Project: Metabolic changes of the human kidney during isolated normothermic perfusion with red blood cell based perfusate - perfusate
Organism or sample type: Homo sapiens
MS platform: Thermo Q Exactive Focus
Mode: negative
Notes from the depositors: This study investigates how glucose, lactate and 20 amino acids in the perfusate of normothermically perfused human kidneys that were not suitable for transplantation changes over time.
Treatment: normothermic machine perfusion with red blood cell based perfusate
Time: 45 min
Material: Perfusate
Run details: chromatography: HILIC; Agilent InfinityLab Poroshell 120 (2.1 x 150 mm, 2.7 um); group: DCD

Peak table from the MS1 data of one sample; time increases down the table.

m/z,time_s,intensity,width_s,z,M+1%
246.074,120,8.3e4,2,-,-
295.263,120,8.0e4,3,-,-
565.518,120,7.7e4,2,-,-
395.388,120,7.5e4,3,-,-
176.883,120,7.3e4,10,-,-
301.216,120,7.1e4,2,-,-
567.534,120,7.1e4,2,-,-
243.035,120,6.7e4,6,-,-
561.485,120,6.5e4,2,-,-
341.249,120,5.5e4,2,-,-
332.173,120,5.4e4,3,-,-
373.203,120,5.2e4,2,-,-
427.378,120,5.1e4,2,-,-
443.373,120,4.4e4,2,-,-
147.056,120,4.2e4,14,-,-
441.357,120,4.2e4,2,-,-
465.354,120,4.0e4,2,-,-
210.931,120,3.7e4,9,-,-
381.014,120,3.6e4,3,-,-
313.191,120,2.4e5,2,-,-
349.204,120,2.3e5,2,-,-
539.503,120,2.2e5,2,1,31
239.201,120,1.9e5,2,-,-
542.317,120,1.3e5,2,-,-
315.040,120,1.2e5,7,-,-
404.013,120,1.1e5,10,-,-
289.193,120,1.0e5,2,-,-
329.921,120,9.5e4,8,-,-
124.984,120,8.5e4,4,-,-
137.024,120,8.1e4,3,-,-
378.311,120,7.4e4,2,-,-
415.342,120,7.0e4,1,-,-
437.324,120,6.7e4,2,-,-
538.640,120,6.6e4,2,-,-
256.993,120,6.1e4,17,-,-
270.088,120,5.4e4,9,-,-
295.107,120,5.2e4,4,-,-
197.038,120,5.1e4,12,-,-
509.455,120,5.1e4,1,-,-
568.332,120,5.0e4,3,-,-
139.113,120,5.0e4,18,-,-
377.449,120,4.8e4,2,-,-
229.020,120,4.5e4,8,-,-
413.252,120,4.2e4,1,-,-
258.920,120,4.1e4,9,-,-
510.610,121,2.5e5,2,-,-
349.351,121,2.5e5,2,-,-
327.253,121,2.3e5,2,-,-
313.385,121,1.9e5,2,-,-
301.237,121,1.8e5,3,-,-
280.991,121,1.5e5,2,-,-
336.373,121,1.5e5,2,-,-
446.187,121,1.5e5,8,-,-
399.347,121,1.4e5,2,-,-
323.188,121,1.3e5,2,-,-
187.097,121,1.2e5,2,-,-
272.062,121,1.2e5,4,-,-
337.204,121,9.8e4,2,-,-
92.025,121,8.5e4,8,-,-
179.056,121,8.3e4,8,-,-
292.344,121,8.0e4,2,-,-
152.002,121,8.0e4,3,-,-
338.960,121,7.8e4,2,-,-
533.454,121,6.9e4,1,-,-
302.984,121,6.6e4,1,-,-
289.341,121,6.3e4,2,-,-
173.081,121,5.7e4,4,-,-
251.201,121,5.0e4,1,-,-
266.187,121,4.3e4,8,-,-
225.185,121,2.6e5,2,1,21
290.347,121,2.5e5,2,-,-
213.185,121,2.4e5,2,-,-
216.853,121,2.4e5,6,-,-
185.154,121,1.6e5,3,-,-
229.057,121,1.4e5,3,-,-
124.991,121,1.2e5,8,-,-
219.058,121,9.9e4,9,-,-
398.485,121,9.2e4,2,-,-
312.329,121,8.7e4,1,-,-
251.351,121,8.6e4,2,-,-
397.331,121,7.6e4,3,-,-
210.842,121,7.4e4,20,-,-
313.237,121,6.9e4,3,-,-
97.965,121,6.9e4,19,-,-
238.342,121,6.8e4,2,-,-
425.362,121,6.4e4,4,-,-
263.022,121,5.9e4,3,-,-
95.980,121,5.3e4,10,-,-
110.975,121,5.2e4,9,-,-
222.314,121,4.9e4,2,-,-
266.803,121,4.4e4,14,-,-
357.936,121,3.5e4,2,-,-
382.009,121,2.2e5,4,-,-
152.883,121,2.0e5,15,-,-
201.066,121,8.2e4,5,-,-
243.991,121,7.4e4,1,-,-
214.046,121,7.3e4,3,-,-
326.047,121,7.2e4,4,-,-
186.077,121,6.2e4,20,-,-
439.968,121,6.2e4,16,-,-
